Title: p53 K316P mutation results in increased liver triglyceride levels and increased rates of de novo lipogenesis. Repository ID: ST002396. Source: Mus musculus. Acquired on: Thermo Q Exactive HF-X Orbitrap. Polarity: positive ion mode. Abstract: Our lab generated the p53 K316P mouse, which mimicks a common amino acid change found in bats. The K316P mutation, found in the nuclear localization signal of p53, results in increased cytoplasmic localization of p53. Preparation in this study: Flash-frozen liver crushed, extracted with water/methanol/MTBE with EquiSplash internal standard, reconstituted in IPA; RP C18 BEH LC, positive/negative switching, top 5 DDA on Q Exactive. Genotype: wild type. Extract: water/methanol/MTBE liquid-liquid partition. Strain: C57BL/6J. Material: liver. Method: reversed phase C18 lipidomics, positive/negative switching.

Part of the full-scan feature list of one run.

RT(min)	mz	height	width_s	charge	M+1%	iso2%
15.83	671.635	3.5e6	8	1	47	-
15.83	675.630	3.4e6	11	1	49	-
15.83	1064.947	1.9e6	12	1	66	-
15.83	808.813	1.5e6	7	1	52	-
15.83	1047.911	1.5e6	8	1	78	-
15.83	949.856	1.3e6	7	-	-	-
15.83	927.876	1.2e6	7	-	-	-
15.83	399.359	6.8e5	107	-	-	-
15.83	1796.987	5.7e5	7	2	138	-
15.85	619.603	2.2e7	8	1	46	-
15.85	948.896	8.6e6	10	1	57	19
15.85	1000.928	5.7e6	12	1	74	-
15.85	1090.956	2.5e6	8	1	84	-
15.85	1073.928	1.8e6	7	1	84	-
15.85	979.863	1.1e6	10	-	-	-
15.85	703.662	1.1e6	11	-	-	-
15.85	1796.490	7.2e5	10	1	109	-
15.85	1005.879	6.9e5	7	-	-	-
15.87	892.871	9.6e6	8	1	61	19
15.87	591.572	6.0e6	10	1	40	-
15.87	897.826	4.6e6	8	1	44	-
15.87	922.880	4.2e6	13	1	56	20
15.87	923.842	2.3e6	11	1	55	-
15.87	649.614	2.2e6	13	1	52	-
15.87	677.643	1.3e6	15	1	57	-
15.87	848.840	1.2e6	11	-	-	-
15.87	701.646	1.1e6	13	1	53	-
15.87	329.168	1.1e6	68	-	-	-
15.87	913.801	1.1e6	6	-	-	-
15.87	1407.236	1.1e6	21	1	127	-
15.87	1357.220	1.0e6	10	1	83	-
15.87	1840.022	8.3e5	7	2	160	-
15.87	1802.631	7.7e5	25	-	-	-
15.87	955.853	7.2e5	35	-	-	-
15.87	1433.252	6.6e5	7	1	107	-
15.87	575.574	6.1e5	11	-	-	-
15.87	1027.947	5.7e5	12	-	-	-
15.90	621.618	8.4e6	8	1	44	-
15.90	565.556	7.6e6	8	1	40	-
15.90	549.561	1.2e6	10	1	41	-
